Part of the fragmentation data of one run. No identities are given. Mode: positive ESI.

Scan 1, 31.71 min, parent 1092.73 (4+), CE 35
(1052.28, 4%) | (1056.66, 7%) | (1058.50, 9%) | (1060.52, 9%) | (1061.14, 34%) | (1065.45, 61%) | (1085.48, 4%) | (1089.86, 31%) | (1382.24, 17%) | (1382.91, 21%) | (1414.33, 6%) | (1415.32, 4%) | (1419.83, 23%) | (1420.52, 100%)

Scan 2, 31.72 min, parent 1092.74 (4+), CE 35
(1055.74, 10%) | (1057.67, 6%) | (1059.26, 5%) | (1060.03, 40%) | (1064.37, 65%) | (1084.11, 5%) | (1088.77, 28%) | (1375.20, 5%) | (1380.95, 24%) | (1381.85, 12%) | (1413.02, 10%) | (1417.98, 14%) | (1418.86, 100%) | (1419.79, 10%)

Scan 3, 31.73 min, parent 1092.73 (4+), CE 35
(1055.67, 9%) | (1057.48, 6%) | (1059.68, 8%) | (1060.33, 32%) | (1063.92, 6%) | (1064.54, 59%) | (1088.60, 17%) | (1089.50, 10%) | (1375.60, 5%) | (1381.11, 23%) | (1381.95, 12%) | (1413.06, 6%) | (1418.30, 9%) | (1419.14, 100%)

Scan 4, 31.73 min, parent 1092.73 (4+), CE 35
(1052.76, 9%) | (1055.44, 22%) | (1057.11, 11%) | (1059.46, 29%) | (1060.12, 37%) | (1064.16, 91%) | (1084.11, 10%) | (1088.50, 49%) | (1380.29, 7%) | (1381.03, 56%) | (1412.70, 13%) | (1413.49, 7%) | (1418.26, 70%) | (1418.91, 100%)

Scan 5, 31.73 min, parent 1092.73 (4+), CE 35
(1032.71, 4%) | (1036.68, 4%) | (1056.30, 11%) | (1058.13, 10%) | (1060.75, 41%) | (1064.60, 10%) | (1065.31, 50%) | (1085.00, 4%) | (1089.42, 26%) | (1381.78, 17%) | (1382.58, 18%) | (1414.17, 9%) | (1419.26, 14%) | (1419.94, 100%)

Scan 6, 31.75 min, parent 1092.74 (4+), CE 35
(1052.62, 4%) | (1055.84, 10%) | (1057.18, 9%) | (1059.80, 29%) | (1060.59, 8%) | (1063.80, 9%) | (1064.40, 49%) | (1083.99, 4%) | (1088.84, 22%) | (1380.96, 22%) | (1381.68, 13%) | (1413.26, 9%) | (1417.94, 5%) | (1418.96, 100%)

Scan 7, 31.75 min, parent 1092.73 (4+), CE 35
(1053.15, 7%) | (1055.38, 6%) | (1056.05, 14%) | (1057.48, 14%) | (1060.17, 66%) | (1064.04, 28%) | (1064.67, 66%) | (1088.87, 41%) | (1375.74, 7%) | (1381.06, 41%) | (1382.01, 16%) | (1413.25, 14%) | (1418.58, 88%) | (1419.42, 100%)

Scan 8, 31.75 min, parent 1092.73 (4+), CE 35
(1031.51, 6%) | (1036.03, 7%) | (1055.48, 13%) | (1057.34, 16%) | (1059.89, 56%) | (1064.18, 86%) | (1084.48, 5%) | (1088.61, 36%) | (1375.43, 10%) | (1380.58, 28%) | (1381.31, 31%) | (1412.84, 9%) | (1418.29, 84%) | (1418.94, 100%)

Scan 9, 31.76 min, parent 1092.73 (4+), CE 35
(1032.52, 4%) | (1056.41, 9%) | (1058.11, 6%) | (1060.83, 38%) | (1064.61, 8%) | (1065.22, 44%) | (1089.51, 34%) | (1376.61, 5%) | (1381.89, 19%) | (1382.54, 15%) | (1413.53, 4%) | (1414.33, 9%) | (1419.20, 9%) | (1420.00, 100%)

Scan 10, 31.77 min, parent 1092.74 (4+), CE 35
(1055.48, 15%) | (1057.21, 8%) | (1059.62, 20%) | (1060.26, 31%) | (1063.59, 5%) | (1064.38, 67%) | (1088.58, 39%) | (1375.33, 6%) | (1380.58, 17%) | (1381.34, 28%) | (1412.75, 10%) | (1418.14, 14%) | (1418.76, 100%) | (1419.58, 28%)

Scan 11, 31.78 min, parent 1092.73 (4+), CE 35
(1055.33, 11%) | (1055.97, 12%) | (1057.61, 13%) | (1059.85, 53%) | (1060.77, 24%) | (1064.13, 67%) | (1064.89, 38%) | (1088.48, 27%) | (1089.17, 31%) | (1380.56, 13%) | (1381.47, 42%) | (1412.99, 14%) | (1418.67, 100%) | (1419.49, 94%)

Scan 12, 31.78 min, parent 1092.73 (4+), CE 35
(1052.95, 6%) | (1055.06, 4%) | (1055.76, 8%) | (1057.34, 8%) | (1059.90, 36%) | (1064.15, 56%) | (1088.58, 27%) | (1375.61, 4%) | (1380.83, 24%) | (1381.49, 9%) | (1412.46, 7%) | (1413.12, 6%) | (1417.96, 10%) | (1418.73, 100%)

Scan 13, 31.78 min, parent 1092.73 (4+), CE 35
(1053.69, 4%) | (1056.41, 12%) | (1057.94, 9%) | (1060.33, 12%) | (1060.93, 23%) | (1065.08, 64%) | (1085.00, 6%) | (1089.46, 35%) | (1376.24, 4%) | (1382.19, 29%) | (1413.83, 7%) | (1419.21, 13%) | (1419.86, 100%) | (1420.85, 5%)

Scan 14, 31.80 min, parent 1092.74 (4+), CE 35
(1055.20, 9%) | (1055.93, 11%) | (1057.10, 10%) | (1060.04, 52%) | (1063.46, 6%) | (1064.36, 79%) | (1088.19, 15%) | (1088.87, 24%) | (1380.77, 29%) | (1381.52, 22%) | (1412.59, 6%) | (1413.41, 9%) | (1418.38, 71%) | (1419.16, 100%)

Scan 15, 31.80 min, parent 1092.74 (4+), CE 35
(1052.93, 5%) | (1055.55, 10%) | (1056.48, 5%) | (1057.28, 8%) | (1060.23, 40%) | (1064.50, 65%) | (1088.85, 32%) | (1375.48, 4%) | (1380.69, 8%) | (1381.41, 24%) | (1412.81, 4%) | (1413.56, 5%) | (1418.36, 14%) | (1419.15, 100%)

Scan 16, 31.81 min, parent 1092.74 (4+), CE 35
(1052.79, 7%) | (1055.82, 11%) | (1057.19, 14%) | (1059.87, 56%) | (1063.64, 9%) | (1064.25, 78%) | (1088.02, 7%) | (1088.65, 38%) | (1375.58, 8%) | (1380.31, 12%) | (1381.10, 45%) | (1413.04, 18%) | (1418.25, 63%) | (1418.94, 100%)

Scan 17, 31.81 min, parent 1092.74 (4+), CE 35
(1036.94, 4%) | (1056.38, 11%) | (1058.19, 7%) | (1060.11, 4%) | (1060.76, 32%) | (1065.14, 60%) | (1085.17, 4%) | (1089.43, 23%) | (1090.18, 4%) | (1381.90, 17%) | (1382.66, 13%) | (1414.22, 8%) | (1419.16, 9%) | (1420.01, 100%)

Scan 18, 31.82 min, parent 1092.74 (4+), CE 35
(1052.94, 8%) | (1055.32, 13%) | (1057.79, 11%) | (1059.30, 9%) | (1060.14, 58%) | (1063.75, 17%) | (1064.48, 88%) | (1088.30, 26%) | (1089.03, 19%) | (1380.56, 24%) | (1381.41, 42%) | (1413.45, 13%) | (1418.43, 100%) | (1419.28, 89%)

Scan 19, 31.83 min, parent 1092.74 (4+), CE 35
(1055.69, 18%) | (1057.18, 11%) | (1060.07, 59%) | (1061.03, 6%) | (1064.43, 86%) | (1084.43, 7%) | (1088.75, 50%) | (1380.90, 32%) | (1381.81, 30%) | (1413.28, 15%) | (1418.17, 9%) | (1418.79, 100%) | (1419.57, 63%) | (1420.57, 6%)

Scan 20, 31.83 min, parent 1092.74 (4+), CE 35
(1055.45, 13%) | (1057.24, 8%) | (1059.82, 45%) | (1064.18, 55%) | (1084.31, 6%) | (1085.90, 4%) | (1088.64, 22%) | (1375.54, 6%) | (1380.72, 26%) | (1381.40, 15%) | (1412.59, 4%) | (1413.35, 7%) | (1417.91, 6%) | (1418.74, 100%)

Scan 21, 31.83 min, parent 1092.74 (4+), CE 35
(1053.85, 3%) | (1056.39, 8%) | (1058.22, 5%) | (1060.72, 34%) | (1061.73, 4%) | (1065.05, 50%) | (1089.47, 28%) | (1376.93, 4%) | (1381.43, 3%) | (1382.23, 26%) | (1413.78, 4%) | (1414.50, 6%) | (1419.15, 4%) | (1419.91, 100%)

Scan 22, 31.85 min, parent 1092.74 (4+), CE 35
(1055.60, 16%) | (1057.39, 14%) | (1059.79, 36%) | (1060.47, 23%) | (1064.10, 72%) | (1064.82, 28%) | (1088.15, 13%) | (1088.89, 31%) | (1381.05, 44%) | (1381.93, 9%) | (1412.93, 15%) | (1413.74, 7%) | (1418.33, 76%) | (1419.18, 100%)

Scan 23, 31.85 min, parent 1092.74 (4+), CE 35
(1053.01, 4%) | (1055.56, 7%) | (1056.36, 5%) | (1057.58, 7%) | (1059.40, 3%) | (1060.21, 33%) | (1064.55, 51%) | (1084.62, 3%) | (1089.05, 21%) | (1375.60, 4%) | (1381.40, 32%) | (1412.95, 5%) | (1413.85, 4%) | (1419.09, 100%)

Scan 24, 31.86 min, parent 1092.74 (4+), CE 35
(1055.49, 12%) | (1057.18, 6%) | (1059.30, 5%) | (1059.92, 35%) | (1063.59, 8%) | (1064.27, 45%) | (1083.92, 5%) | (1088.52, 23%) | (1375.00, 6%) | (1381.02, 32%) | (1412.48, 7%) | (1413.25, 5%) | (1418.03, 12%) | (1418.75, 100%)

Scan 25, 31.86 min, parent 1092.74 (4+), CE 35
(1036.79, 5%) | (1053.96, 3%) | (1056.45, 13%) | (1058.10, 7%) | (1060.73, 34%) | (1065.09, 65%) | (1066.24, 3%) | (1085.15, 4%) | (1089.57, 28%) | (1376.25, 5%) | (1382.27, 33%) | (1413.91, 9%) | (1419.22, 8%) | (1419.96, 100%)

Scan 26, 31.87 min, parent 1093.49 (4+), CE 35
(1051.27, 8%) | (1055.58, 14%) | (1057.54, 16%) | (1059.64, 30%) | (1060.51, 40%) | (1063.71, 10%) | (1064.47, 100%) | (1088.50, 29%) | (1089.26, 16%) | (1380.99, 44%) | (1381.82, 17%) | (1412.87, 13%) | (1418.57, 91%) | (1419.39, 94%)

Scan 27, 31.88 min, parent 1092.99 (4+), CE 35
(1036.08, 4%) | (1055.59, 13%) | (1057.02, 7%) | (1059.97, 38%) | (1064.33, 56%) | (1088.38, 11%) | (1089.01, 11%) | (1374.97, 6%) | (1380.76, 22%) | (1381.53, 12%) | (1412.49, 5%) | (1413.37, 6%) | (1417.84, 6%) | (1418.78, 100%)

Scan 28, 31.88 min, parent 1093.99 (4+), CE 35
(1055.77, 6%) | (1057.93, 8%) | (1060.09, 21%) | (1060.84, 15%) | (1064.73, 49%) | (1084.58, 4%) | (1089.04, 25%) | (1375.72, 4%) | (1380.88, 3%) | (1381.51, 20%) | (1382.32, 7%) | (1413.29, 6%) | (1418.56, 8%) | (1419.41, 100%)

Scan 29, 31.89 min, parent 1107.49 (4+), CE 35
(1065.62, 3%) | (1069.47, 6%) | (1070.12, 7%) | (1071.34, 5%) | (1073.95, 25%) | (1074.69, 14%) | (1078.55, 71%) | (1102.92, 17%) | (1394.31, 4%) | (1399.67, 18%) | (1400.54, 19%) | (1432.13, 5%) | (1436.98, 6%) | (1437.93, 100%)

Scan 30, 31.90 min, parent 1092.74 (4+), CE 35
(1055.57, 6%) | (1056.69, 7%) | (1057.65, 6%) | (1059.84, 32%) | (1060.62, 8%) | (1063.80, 10%) | (1064.41, 50%) | (1088.48, 21%) | (1089.26, 6%) | (1380.86, 24%) | (1381.74, 13%) | (1412.61, 4%) | (1413.52, 5%) | (1418.88, 100%)

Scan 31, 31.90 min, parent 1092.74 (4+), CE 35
(1036.31, 7%) | (1055.82, 16%) | (1057.50, 9%) | (1059.92, 27%) | (1060.55, 25%) | (1063.96, 12%) | (1064.68, 78%) | (1088.55, 19%) | (1089.21, 15%) | (1380.89, 18%) | (1381.69, 28%) | (1413.25, 10%) | (1418.62, 49%) | (1419.47, 100%)

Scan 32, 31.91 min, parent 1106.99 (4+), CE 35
(1069.56, 5%) | (1070.21, 5%) | (1071.55, 7%) | (1074.43, 31%) | (1077.93, 4%) | (1078.69, 56%) | (1103.02, 19%) | (1399.97, 20%) | (1400.78, 9%) | (1419.39, 4%) | (1431.82, 4%) | (1432.66, 7%) | (1437.06, 3%) | (1438.02, 100%)

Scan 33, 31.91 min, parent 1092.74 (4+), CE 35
(1035.89, 4%) | (1051.02, 4%) | (1052.77, 4%) | (1055.26, 7%) | (1056.05, 4%) | (1057.18, 7%) | (1059.87, 37%) | (1064.15, 59%) | (1088.57, 24%) | (1375.12, 7%) | (1380.94, 27%) | (1412.70, 9%) | (1417.94, 6%) | (1418.68, 100%)

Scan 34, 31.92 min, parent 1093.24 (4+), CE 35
(1051.29, 4%) | (1055.68, 10%) | (1057.69, 4%) | (1059.84, 31%) | (1060.53, 11%) | (1064.35, 59%) | (1084.46, 4%) | (1088.48, 16%) | (1089.16, 11%) | (1381.01, 30%) | (1381.93, 5%) | (1413.21, 5%) | (1418.02, 14%) | (1418.97, 100%)

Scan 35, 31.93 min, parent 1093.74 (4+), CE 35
(1053.01, 4%) | (1055.73, 9%) | (1059.64, 12%) | (1060.40, 30%) | (1063.85, 6%) | (1064.53, 51%) | (1088.43, 10%) | (1089.12, 20%) | (1375.51, 5%) | (1380.75, 6%) | (1381.43, 29%) | (1413.49, 4%) | (1418.40, 14%) | (1419.20, 100%)

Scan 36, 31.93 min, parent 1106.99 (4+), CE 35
(1069.73, 18%) | (1070.53, 6%) | (1071.53, 8%) | (1073.90, 31%) | (1074.59, 28%) | (1077.97, 11%) | (1078.63, 85%) | (1102.61, 25%) | (1103.32, 10%) | (1399.59, 30%) | (1400.55, 33%) | (1432.01, 9%) | (1437.46, 100%) | (1438.25, 72%)

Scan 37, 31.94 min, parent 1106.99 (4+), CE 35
(1070.23, 10%) | (1072.18, 4%) | (1074.52, 46%) | (1078.77, 82%) | (1098.70, 4%) | (1103.25, 22%) | (1394.22, 4%) | (1400.07, 27%) | (1400.92, 16%) | (1431.97, 7%) | (1432.76, 4%) | (1437.39, 16%) | (1438.04, 100%) | (1438.95, 19%)

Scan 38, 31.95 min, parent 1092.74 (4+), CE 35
(1052.95, 5%) | (1055.67, 12%) | (1057.70, 7%) | (1060.06, 35%) | (1064.36, 52%) | (1088.41, 13%) | (1089.08, 10%) | (1374.91, 3%) | (1375.81, 4%) | (1380.86, 19%) | (1381.63, 13%) | (1413.25, 6%) | (1417.90, 4%) | (1418.89, 100%)

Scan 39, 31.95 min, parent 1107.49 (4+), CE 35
(1069.61, 9%) | (1070.39, 7%) | (1071.42, 9%) | (1074.35, 56%) | (1077.82, 7%) | (1078.64, 100%) | (1102.68, 25%) | (1103.54, 8%) | (1399.46, 16%) | (1400.42, 50%) | (1432.04, 12%) | (1437.02, 13%) | (1437.63, 92%) | (1438.29, 79%)

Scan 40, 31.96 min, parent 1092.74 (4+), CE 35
(1055.60, 13%) | (1056.47, 8%) | (1057.55, 13%) | (1060.22, 46%) | (1064.27, 61%) | (1064.95, 28%) | (1088.91, 39%) | (1375.20, 5%) | (1375.98, 6%) | (1380.83, 18%) | (1381.62, 33%) | (1413.43, 9%) | (1418.55, 64%) | (1419.40, 100%)

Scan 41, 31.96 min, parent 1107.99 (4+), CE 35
(1050.32, 4%) | (1069.92, 10%) | (1071.01, 4%) | (1071.90, 5%) | (1074.42, 43%) | (1078.73, 69%) | (1103.18, 21%) | (1395.01, 4%) | (1400.04, 25%) | (1400.95, 12%) | (1431.85, 5%) | (1432.74, 5%) | (1437.31, 12%) | (1438.10, 100%)

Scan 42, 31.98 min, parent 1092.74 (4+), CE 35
(1055.60, 10%) | (1057.40, 8%) | (1060.06, 33%) | (1064.41, 53%) | (1084.12, 3%) | (1084.91, 3%) | (1088.76, 22%) | (1375.20, 4%) | (1381.10, 27%) | (1381.92, 6%) | (1412.67, 5%) | (1413.72, 6%) | (1418.03, 8%) | (1418.96, 100%)

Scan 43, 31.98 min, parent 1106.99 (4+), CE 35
(1069.85, 10%) | (1071.66, 3%) | (1073.77, 5%) | (1074.52, 26%) | (1078.03, 8%) | (1078.69, 50%) | (1102.61, 6%) | (1103.30, 11%) | (1394.73, 3%) | (1399.92, 22%) | (1400.70, 7%) | (1432.24, 7%) | (1437.26, 7%) | (1438.02, 100%)

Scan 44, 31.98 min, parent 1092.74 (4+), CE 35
(1031.83, 4%) | (1055.91, 14%) | (1057.51, 7%) | (1059.94, 26%) | (1060.59, 15%) | (1063.90, 7%) | (1064.58, 62%) | (1088.91, 29%) | (1376.08, 5%) | (1381.15, 30%) | (1382.08, 13%) | (1413.44, 7%) | (1418.43, 20%) | (1419.21, 100%)

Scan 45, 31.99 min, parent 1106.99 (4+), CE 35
(1069.53, 6%) | (1070.15, 5%) | (1073.59, 6%) | (1074.24, 33%) | (1077.86, 7%) | (1078.59, 55%) | (1098.58, 4%) | (1102.33, 6%) | (1102.98, 14%) | (1399.74, 22%) | (1400.58, 10%) | (1432.19, 9%) | (1436.84, 4%) | (1437.80, 100%)

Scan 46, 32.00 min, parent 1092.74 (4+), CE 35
(1055.77, 18%) | (1057.10, 16%) | (1060.02, 70%) | (1063.91, 40%) | (1064.58, 59%) | (1088.37, 26%) | (1089.08, 18%) | (1380.94, 49%) | (1381.88, 11%) | (1412.78, 13%) | (1413.61, 8%) | (1418.25, 59%) | (1418.91, 100%) | (1419.52, 40%)

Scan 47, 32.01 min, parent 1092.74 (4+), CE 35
(1052.95, 5%) | (1055.97, 14%) | (1057.48, 11%) | (1059.90, 36%) | (1060.70, 16%) | (1063.76, 6%) | (1064.55, 70%) | (1084.41, 5%) | (1088.93, 38%) | (1375.47, 8%) | (1381.36, 37%) | (1412.90, 9%) | (1418.73, 100%) | (1419.71, 45%)

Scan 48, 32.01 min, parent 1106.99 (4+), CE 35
(1067.31, 5%) | (1069.91, 8%) | (1071.65, 5%) | (1073.71, 8%) | (1074.45, 37%) | (1077.82, 5%) | (1078.65, 71%) | (1102.96, 19%) | (1394.62, 5%) | (1399.76, 18%) | (1400.58, 19%) | (1431.83, 8%) | (1437.26, 19%) | (1438.00, 100%)

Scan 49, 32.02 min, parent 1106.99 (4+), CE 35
(1046.12, 3%) | (1070.14, 8%) | (1071.47, 5%) | (1073.84, 8%) | (1074.54, 32%) | (1077.97, 3%) | (1078.58, 39%) | (1079.23, 21%) | (1103.11, 18%) | (1400.41, 29%) | (1431.86, 4%) | (1432.78, 4%) | (1437.27, 7%) | (1438.11, 100%)

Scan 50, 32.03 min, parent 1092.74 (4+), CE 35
(1053.25, 3%) | (1055.70, 10%) | (1057.39, 7%) | (1060.08, 34%) | (1063.72, 5%) | (1064.44, 51%) | (1088.84, 24%) | (1375.05, 3%) | (1380.76, 19%) | (1381.57, 15%) | (1412.48, 3%) | (1413.34, 8%) | (1418.00, 5%) | (1418.87, 100%)

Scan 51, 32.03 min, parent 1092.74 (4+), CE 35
(1053.08, 6%) | (1055.56, 8%) | (1057.43, 8%) | (1059.82, 20%) | (1060.47, 23%) | (1064.23, 39%) | (1064.94, 22%) | (1088.67, 19%) | (1089.39, 7%) | (1381.31, 27%) | (1382.31, 6%) | (1413.10, 7%) | (1418.91, 100%) | (1419.86, 26%)

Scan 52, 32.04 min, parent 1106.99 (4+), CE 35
(1069.53, 11%) | (1070.25, 14%) | (1071.33, 7%) | (1074.33, 64%) | (1078.05, 11%) | (1078.72, 100%) | (1102.61, 12%) | (1103.26, 22%) | (1399.83, 32%) | (1400.68, 29%) | (1431.86, 12%) | (1432.81, 5%) | (1437.62, 93%) | (1438.41, 80%)

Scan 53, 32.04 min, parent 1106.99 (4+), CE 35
(1069.64, 10%) | (1070.39, 7%) | (1071.60, 9%) | (1073.93, 30%) | (1074.53, 28%) | (1078.51, 97%) | (1102.36, 8%) | (1102.98, 22%) | (1399.78, 29%) | (1400.57, 23%) | (1431.73, 8%) | (1432.45, 8%) | (1437.46, 100%) | (1438.17, 63%)

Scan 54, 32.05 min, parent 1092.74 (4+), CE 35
(1052.99, 8%) | (1055.23, 11%) | (1055.98, 11%) | (1057.15, 10%) | (1059.44, 12%) | (1060.09, 56%) | (1064.40, 89%) | (1088.48, 32%) | (1089.22, 15%) | (1381.28, 62%) | (1412.64, 8%) | (1413.52, 10%) | (1418.54, 100%) | (1419.31, 86%)

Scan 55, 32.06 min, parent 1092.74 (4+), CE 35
(1053.30, 4%) | (1055.91, 7%) | (1057.35, 9%) | (1060.23, 34%) | (1064.19, 39%) | (1064.95, 20%) | (1088.66, 18%) | (1089.38, 5%) | (1375.39, 4%) | (1381.23, 29%) | (1382.35, 4%) | (1413.73, 4%) | (1418.25, 5%) | (1419.13, 100%)

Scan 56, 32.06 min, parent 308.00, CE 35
(149.01, 1%) | (182.81, 1%) | (195.84, 1%) | (223.97, 1%) | (233.93, 1%) | (249.82, 1%) | (255.00, 1%) | (266.71, 1%) | (279.73, 1%) | (280.72, 1%) | (287.15, 1%) | (289.78, 1%) | (290.72, 1%) | (307.62, 100%)

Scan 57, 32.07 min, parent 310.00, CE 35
(120.85, 1%) | (188.90, 1%) | (217.14, 1%) | (251.85, 1%) | (256.85, 1%) | (263.77, 1%) | (266.01, 1%) | (279.71, 1%) | (281.89, 1%) | (288.78, 1%) | (290.89, 1%) | (291.91, 1%) | (292.87, 1%) | (309.63, 100%)

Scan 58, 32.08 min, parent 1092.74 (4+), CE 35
(1035.86, 4%) | (1053.25, 4%) | (1055.77, 10%) | (1057.11, 5%) | (1060.04, 36%) | (1064.32, 57%) | (1084.14, 4%) | (1088.69, 26%) | (1375.44, 4%) | (1380.56, 10%) | (1381.38, 28%) | (1413.19, 6%) | (1418.21, 20%) | (1419.00, 100%)

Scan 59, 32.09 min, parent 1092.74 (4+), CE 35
(1055.65, 5%) | (1057.61, 7%) | (1060.05, 21%) | (1060.75, 11%) | (1063.96, 11%) | (1064.58, 47%) | (1084.39, 5%) | (1088.96, 28%) | (1375.60, 4%) | (1381.25, 18%) | (1381.92, 10%) | (1413.08, 6%) | (1418.23, 6%) | (1419.15, 100%)

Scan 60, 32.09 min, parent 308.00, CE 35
(145.83, 1%) | (180.88, 1%) | (184.90, 1%) | (248.19, 1%) | (248.87, 1%) | (262.80, 1%) | (267.01, 1%) | (271.94, 1%) | (272.92, 1%) | (279.80, 1%) | (289.76, 1%) | (290.83, 1%) | (307.60, 100%)

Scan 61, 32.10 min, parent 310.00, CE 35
(183.83, 1%) | (224.96, 1%) | (232.93, 1%) | (234.90, 1%) | (235.94, 1%) | (251.92, 1%) | (263.82, 1%) | (267.71, 1%) | (268.84, 1%) | (282.79, 1%) | (289.33, 1%) | (291.75, 1%) | (292.73, 1%) | (309.61, 100%)

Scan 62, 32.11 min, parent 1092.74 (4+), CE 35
(1055.35, 18%) | (1056.25, 11%) | (1059.49, 20%) | (1060.21, 57%) | (1063.69, 14%) | (1064.41, 100%) | (1088.41, 36%) | (1089.18, 17%) | (1380.72, 45%) | (1381.60, 32%) | (1412.66, 14%) | (1418.37, 99%) | (1418.98, 77%) | (1419.65, 53%)

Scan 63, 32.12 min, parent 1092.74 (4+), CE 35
(1055.59, 8%) | (1057.38, 6%) | (1058.24, 4%) | (1059.75, 15%) | (1060.46, 22%) | (1064.50, 57%) | (1088.57, 16%) | (1089.23, 14%) | (1381.37, 29%) | (1382.26, 7%) | (1412.95, 4%) | (1413.72, 6%) | (1418.94, 100%) | (1419.90, 19%)

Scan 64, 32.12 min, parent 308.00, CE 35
(199.84, 1%) | (210.97, 1%) | (248.72, 1%) | (262.73, 1%) | (266.90, 1%) | (271.89, 1%) | (272.69, 1%) | (279.97, 1%) | (289.85, 1%) | (290.92, 1%) | (307.62, 100%)

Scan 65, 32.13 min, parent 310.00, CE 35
(309.69, 100%)

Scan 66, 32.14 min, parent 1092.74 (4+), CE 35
(1031.70, 3%) | (1055.68, 9%) | (1057.31, 7%) | (1059.98, 34%) | (1060.90, 5%) | (1064.03, 25%) | (1064.65, 34%) | (1088.53, 21%) | (1089.39, 6%) | (1375.81, 4%) | (1380.96, 23%) | (1381.80, 7%) | (1413.15, 9%) | (1418.95, 100%)

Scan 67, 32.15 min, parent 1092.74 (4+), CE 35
(1036.07, 8%) | (1053.08, 9%) | (1055.60, 21%) | (1057.31, 16%) | (1059.93, 70%) | (1064.25, 100%) | (1084.32, 10%) | (1088.71, 47%) | (1375.50, 8%) | (1380.99, 52%) | (1381.90, 6%) | (1413.16, 12%) | (1418.44, 96%) | (1419.15, 79%)

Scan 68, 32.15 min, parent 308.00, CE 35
(144.85, 1%) | (154.11, 1%) | (190.00, 1%) | (243.89, 1%) | (247.83, 1%) | (259.97, 1%) | (266.83, 1%) | (270.24, 1%) | (277.99, 1%) | (289.78, 1%) | (290.78, 1%) | (307.65, 100%)

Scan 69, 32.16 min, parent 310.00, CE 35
(135.84, 1%) | (185.98, 1%) | (193.83, 1%) | (204.78, 1%) | (238.96, 1%) | (250.89, 1%) | (251.86, 1%) | (274.22, 1%) | (274.92, 1%) | (289.88, 1%) | (291.84, 1%) | (292.86, 1%) | (300.26, 1%) | (309.63, 100%)

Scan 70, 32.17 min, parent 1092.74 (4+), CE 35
(1055.88, 8%) | (1057.23, 8%) | (1059.52, 12%) | (1060.27, 26%) | (1064.02, 37%) | (1064.74, 17%) | (1084.16, 5%) | (1088.48, 16%) | (1089.12, 9%) | (1380.77, 17%) | (1381.57, 18%) | (1412.82, 7%) | (1418.08, 10%) | (1418.93, 100%)

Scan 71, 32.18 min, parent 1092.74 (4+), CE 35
(1055.67, 18%) | (1056.79, 9%) | (1060.21, 64%) | (1064.19, 70%) | (1065.02, 31%) | (1084.23, 6%) | (1088.89, 44%) | (1375.53, 8%) | (1380.97, 34%) | (1381.75, 15%) | (1382.36, 6%) | (1413.07, 12%) | (1418.53, 84%) | (1419.39, 100%)

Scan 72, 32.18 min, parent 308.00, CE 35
(157.85, 1%) | (194.04, 1%) | (230.79, 1%) | (248.76, 1%) | (261.91, 1%) | (265.79, 1%) | (277.74, 1%) | (279.97, 1%) | (289.70, 1%) | (290.72, 1%) | (307.64, 100%)

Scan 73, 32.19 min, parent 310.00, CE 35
(309.67, 100%)

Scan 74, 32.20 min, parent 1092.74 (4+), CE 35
(1055.36, 13%) | (1056.13, 9%) | (1057.02, 8%) | (1057.72, 8%) | (1059.97, 75%) | (1063.68, 15%) | (1064.42, 88%) | (1088.49, 42%) | (1380.79, 40%) | (1381.74, 22%) | (1412.72, 10%) | (1413.64, 8%) | (1418.42, 100%) | (1419.31, 82%)

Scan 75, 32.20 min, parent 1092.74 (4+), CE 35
(1055.35, 4%) | (1056.09, 5%) | (1057.57, 9%) | (1059.94, 21%) | (1060.70, 11%) | (1063.88, 7%) | (1064.58, 54%) | (1084.66, 5%) | (1088.91, 26%) | (1375.18, 5%) | (1381.45, 35%) | (1413.13, 7%) | (1418.39, 9%) | (1419.18, 100%)

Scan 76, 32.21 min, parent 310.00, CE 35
(250.04, 1%) | (251.88, 1%) | (281.94, 1%) | (283.69, 1%) | (292.77, 1%) | (309.65, 100%)

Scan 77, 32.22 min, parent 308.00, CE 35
(124.88, 1%) | (180.83, 1%) | (193.09, 1%) | (205.91, 1%) | (248.00, 1%) | (265.73, 1%) | (266.87, 1%) | (279.88, 1%) | (281.09, 1%) | (287.34, 1%) | (289.76, 1%) | (290.81, 1%) | (298.84, 1%) | (307.63, 100%)

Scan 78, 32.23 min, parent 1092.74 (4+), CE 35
(1053.11, 8%) | (1055.31, 12%) | (1056.07, 9%) | (1057.32, 15%) | (1060.08, 60%) | (1064.35, 100%) | (1088.41, 35%) | (1089.14, 14%) | (1380.73, 32%) | (1381.65, 35%) | (1412.61, 10%) | (1413.47, 10%) | (1418.48, 98%) | (1419.30, 95%)

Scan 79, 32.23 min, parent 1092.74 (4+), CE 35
(1055.65, 10%) | (1057.55, 7%) | (1059.51, 6%) | (1060.31, 40%) | (1063.92, 10%) | (1064.60, 51%) | (1088.96, 32%) | (1376.23, 5%) | (1381.00, 21%) | (1381.71, 19%) | (1413.05, 8%) | (1418.54, 22%) | (1419.15, 100%) | (1420.27, 9%)

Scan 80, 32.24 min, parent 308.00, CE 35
(183.88, 1%) | (201.80, 1%) | (230.80, 1%) | (231.95, 1%) | (248.74, 1%) | (250.27, 1%) | (265.71, 1%) | (269.95, 1%) | (273.13, 1%) | (279.85, 1%) | (287.79, 1%) | (289.73, 1%) | (290.76, 1%) | (307.65, 100%)

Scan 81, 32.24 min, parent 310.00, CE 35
(173.91, 1%) | (231.88, 1%) | (250.82, 1%) | (251.88, 1%) | (253.81, 1%) | (264.85, 1%) | (267.70, 1%) | (268.71, 1%) | (290.05, 1%) | (292.03, 1%) | (293.07, 1%) | (299.99, 1%) | (300.69, 1%) | (309.60, 100%)

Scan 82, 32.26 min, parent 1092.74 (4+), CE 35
(1053.25, 9%) | (1055.45, 17%) | (1056.14, 7%) | (1057.00, 10%) | (1057.87, 7%) | (1060.01, 68%) | (1063.67, 14%) | (1064.40, 87%) | (1088.75, 55%) | (1380.85, 33%) | (1381.58, 30%) | (1412.99, 14%) | (1418.48, 100%) | (1419.29, 98%)

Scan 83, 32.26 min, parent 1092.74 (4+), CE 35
(1055.47, 11%) | (1056.22, 11%) | (1057.31, 11%) | (1060.24, 65%) | (1064.16, 57%) | (1064.90, 36%) | (1088.56, 30%) | (1089.28, 18%) | (1380.88, 24%) | (1381.70, 34%) | (1412.98, 9%) | (1413.97, 6%) | (1418.61, 85%) | (1419.43, 100%)

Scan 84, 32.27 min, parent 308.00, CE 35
(307.68, 100%)

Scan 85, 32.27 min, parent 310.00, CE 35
(309.67, 100%)

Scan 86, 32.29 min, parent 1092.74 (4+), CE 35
(1055.51, 16%) | (1057.49, 12%) | (1060.06, 56%) | (1064.32, 100%) | (1065.31, 7%) | (1088.55, 45%) | (1089.42, 10%) | (1375.50, 7%) | (1381.05, 40%) | (1381.88, 17%) | (1412.78, 9%) | (1413.49, 7%) | (1418.53, 92%) | (1419.40, 76%)

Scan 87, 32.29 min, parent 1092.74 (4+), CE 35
(1036.34, 3%) | (1055.59, 14%) | (1057.14, 9%) | (1059.88, 46%) | (1064.26, 60%) | (1084.51, 4%) | (1088.67, 23%) | (1375.21, 4%) | (1380.91, 33%) | (1381.70, 9%) | (1412.67, 7%) | (1413.35, 6%) | (1418.05, 19%) | (1418.89, 100%)

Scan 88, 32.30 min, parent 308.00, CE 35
(184.12, 1%) | (233.86, 1%) | (234.96, 1%) | (248.76, 1%) | (254.85, 1%) | (267.00, 1%) | (279.96, 1%) | (280.85, 1%) | (287.04, 1%) | (287.79, 1%) | (289.80, 1%) | (290.83, 1%) | (298.78, 1%) | (307.63, 100%)

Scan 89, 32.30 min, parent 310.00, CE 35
(97.99, 1%) | (141.98, 1%) | (155.92, 1%) | (198.01, 1%) | (237.04, 1%) | (241.96, 1%) | (250.22, 1%) | (264.07, 1%) | (268.74, 1%) | (274.80, 1%) | (282.79, 1%) | (291.72, 1%) | (309.62, 100%)

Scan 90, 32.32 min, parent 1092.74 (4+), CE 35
(1055.66, 17%) | (1056.93, 9%) | (1057.59, 9%) | (1059.65, 32%) | (1060.30, 36%) | (1064.36, 100%) | (1088.54, 35%) | (1089.29, 10%) | (1381.00, 52%) | (1381.82, 14%) | (1412.78, 15%) | (1418.18, 49%) | (1418.84, 90%) | (1419.48, 55%)

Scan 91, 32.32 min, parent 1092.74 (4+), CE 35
(1036.04, 3%) | (1051.25, 4%) | (1055.80, 9%) | (1057.46, 7%) | (1059.71, 17%) | (1060.43, 21%) | (1064.49, 60%) | (1088.85, 22%) | (1381.06, 21%) | (1381.99, 10%) | (1412.88, 6%) | (1413.84, 4%) | (1418.16, 4%) | (1419.11, 100%)

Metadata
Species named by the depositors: Solanum lycopersicum
Instrument: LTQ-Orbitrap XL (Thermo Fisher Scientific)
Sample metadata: cultivar: Micro-Tom; dev stage: stage 3 fruit; organism: Solanum lycopersicum
Title: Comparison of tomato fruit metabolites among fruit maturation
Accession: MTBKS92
